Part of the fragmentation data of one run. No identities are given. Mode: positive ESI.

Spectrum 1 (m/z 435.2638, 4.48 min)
<Mz>122.059 169.033 169.077 175.073 178.087 189.017 201.088 209.069 217.137 221.142 225.101 227.125 231.179 235.119 241.105 250.030 255.140 265.015 265.147 265.180 271.164 294.146 301.157 303.040 319.206 341.160 350.935 376.212 384.094 385.139 397.278 399.234 416.316 418.225 433.255 433.329</Mz>
<ab>39 43 43 45 47 39 43 41 43 39 45 59 41 53 57 41 41 39 43 45 39 39 45 39 43 45 49 37 51 45 39 45 41 39 100 39</ab>

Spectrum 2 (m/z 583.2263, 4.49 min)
<Mz>102.065 105.068 109.063 124.079 133.085 133.104 146.094 157.104 178.119 205.078 210.122 216.080 219.117 221.119 227.143 229.805 231.025 233.069 236.136 241.148 275.107 275.164 327.209 329.936 333.211 337.107 365.185 530.381 551.272 567.326 569.323 577.328 580.355 581.223 581.364 583.234</Mz>
<ab>8 7 7 9 17 7 8 9 8 7 7 8 8 9 7 10 7 9 8 8 8 8 7 8 8 7 10 9 8 7 10 9 18 10 10 100</ab>

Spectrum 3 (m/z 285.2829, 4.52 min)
<Mz>103.073 107.050 107.083 107.138 111.080 113.059 117.091 121.101 125.093 137.054 141.124 145.116 152.117 153.087 153.126 154.011 154.960 173.153 175.147 176.048 179.177 189.123 205.021 210.105 223.163 225.214 229.158 240.229 240.281 241.235 242.199 243.091 265.190 266.134 267.051 283.125</Mz>
<ab>6 5 4 4 5 8 5 5 4 5 4 4 4 4 4 5 4 5 4 5 4 5 5 5 4 4 5 100 6 18 4 5 5 5 4 9</ab>

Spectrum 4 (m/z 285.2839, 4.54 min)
<Mz>95.054 95.085 100.124 106.083 111.078 113.059 117.091 123.964 126.094 135.112 149.129 163.148 165.069 167.072 169.110 182.081 189.061 190.084 202.107 227.125 230.219 240.231 241.236 242.236 247.239 249.192 253.102 253.181 263.135 266.246 267.094 267.183 273.132 273.185 283.150 285.288</Mz>
<ab>2 5 2 3 2 3 2 2 2 2 2 2 2 2 2 2 2 2 2 2 2 51 9 2 2 2 2 2 2 2 2 2 2 2 3 100</ab>

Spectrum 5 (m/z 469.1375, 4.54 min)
<Mz>105.027 110.072 123.043 137.056 141.112 147.083 161.090 191.062 213.107 217.137 221.116 229.095 237.032 244.137 249.198 261.097 273.116 293.148 293.207 305.201 309.135 351.215 351.670 361.128 371.083 387.198 391.085 414.270 417.258 431.321 449.289 450.199 455.271 466.248 467.256 467.302</Mz>
<ab>41 42 34 36 31 34 31 33 36 44 33 34 33 31 36 70 39 33 36 44 33 33 33 34 33 33 36 34 33 34 39 42 48 100 55 53</ab>

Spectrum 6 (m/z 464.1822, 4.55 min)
<Mz>91.051 93.070 99.043 105.029 117.070 119.051 123.079 133.100 136.930 148.086 149.024 149.063 150.069 158.106 193.083 227.127 227.164 232.087 237.076 241.105 244.939 250.188 262.129 275.166 319.963 327.076 337.203 351.256 356.225 365.159 391.663 406.140 409.215 429.249 447.301 462.278</Mz>
<ab>42 74 44 40 39 37 39 42 54 40 67 63 60 44 100 44 39 37 63 39 40 42 47 44 39 42 47 58 46 44 42 39 39 60 40 47</ab>

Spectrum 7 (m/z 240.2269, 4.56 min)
<Mz>99.112 105.033 123.045 123.082 124.048 125.095 133.100 140.106 141.093 144.056 155.108 156.108 163.075 164.075 168.050 172.082 176.050 183.169 184.180 191.125 201.080 219.137 232.053</Mz>
<ab>15 100 12 14 20 12 12 14 22 12 13 14 95 32 16 17 15 14 12 14 12 12 12</ab>

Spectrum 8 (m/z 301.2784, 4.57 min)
<Mz>113.060 117.089 119.085 121.101 137.098 151.106 177.110 187.081 191.040 205.126 208.144 223.065 231.137 231.206 239.118 240.231 241.235 243.137 245.172 258.251 261.102 263.164 265.258 266.191 267.155 267.199 269.096 273.112 276.262 285.278 299.182</Mz>
<ab>4 6 5 12 5 5 6 6 5 6 5 5 5 5 6 100 9 5 5 17 5 8 6 5 6 4 5 5 9 12 8</ab>

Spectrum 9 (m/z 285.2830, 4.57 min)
<Mz>103.077 105.033 107.087 117.090 125.977 128.068 131.110 137.131 143.103 149.130 152.154 156.105 158.136 158.832 160.087 161.052 161.095 167.136 195.070 196.199 201.077 201.186 219.184 221.004 240.230 241.268 247.244 257.074 264.087 265.157 265.254 267.191 268.268 270.189 271.049 283.150</Mz>
<ab>17 11 10 13 13 11 13 20 14 10 14 13 10 10 14 14 10 14 11 13 10 11 13 22 100 15 13 10 10 12 14 9 10 10 11 12</ab>

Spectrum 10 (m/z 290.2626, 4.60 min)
<Mz>97.098 106.085 107.087 125.098 129.071 139.039 157.098 161.134 175.091 184.118 189.091 198.111 199.173 210.229 212.237 224.235 225.242 226.069 233.163 237.056 237.179 237.232 240.161 242.249 254.249 255.019 255.249 257.872 266.019 270.279 272.259 273.259 280.142 287.009 288.290</Mz>
<ab>4 3 3 3 5 3 3 3 4 3 3 3 3 3 3 3 3 3 3 3 3 3 3 3 15 4 3 3 3 4 25 10 3 3 100</ab>

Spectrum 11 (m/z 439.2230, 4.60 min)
<Mz>105.068 119.083 131.082 133.102 139.110 142.075 155.059 163.072 167.093 168.073 195.092 197.113 209.080 221.139 226.116 227.056 229.068 237.105 247.128 249.091 278.119 280.159 286.144 329.121 353.245 359.215 382.145 382.257 386.115 415.196 421.284 425.252 437.206 437.246 437.275 439.229</Mz>
<ab>6 6 7 11 7 7 6 6 6 8 5 7 6 7 6 6 6 5 6 7 6 6 9 6 7 6 8 6 6 6 7 6 8 14 19 100</ab>

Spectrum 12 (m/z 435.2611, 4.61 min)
<Mz>105.068 107.085 109.101 117.071 137.056 149.050 150.069 167.085 173.095 179.078 180.072 199.089 207.107 227.029 227.128 228.136 229.143 230.134 239.124 245.138 253.051 265.092 307.194 336.217 356.090 357.164 365.121 385.225 399.234 400.243 401.244 415.226 416.061 417.264 421.357 433.256</Mz>
<ab>31 17 19 17 18 20 17 17 18 17 17 17 17 19 67 17 65 17 17 39 17 17 20 17 17 18 20 20 100 76 24 17 18 24 20 55</ab>

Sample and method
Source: Homo sapiens
Instrument: maXis
Sample: material: skin swab
Data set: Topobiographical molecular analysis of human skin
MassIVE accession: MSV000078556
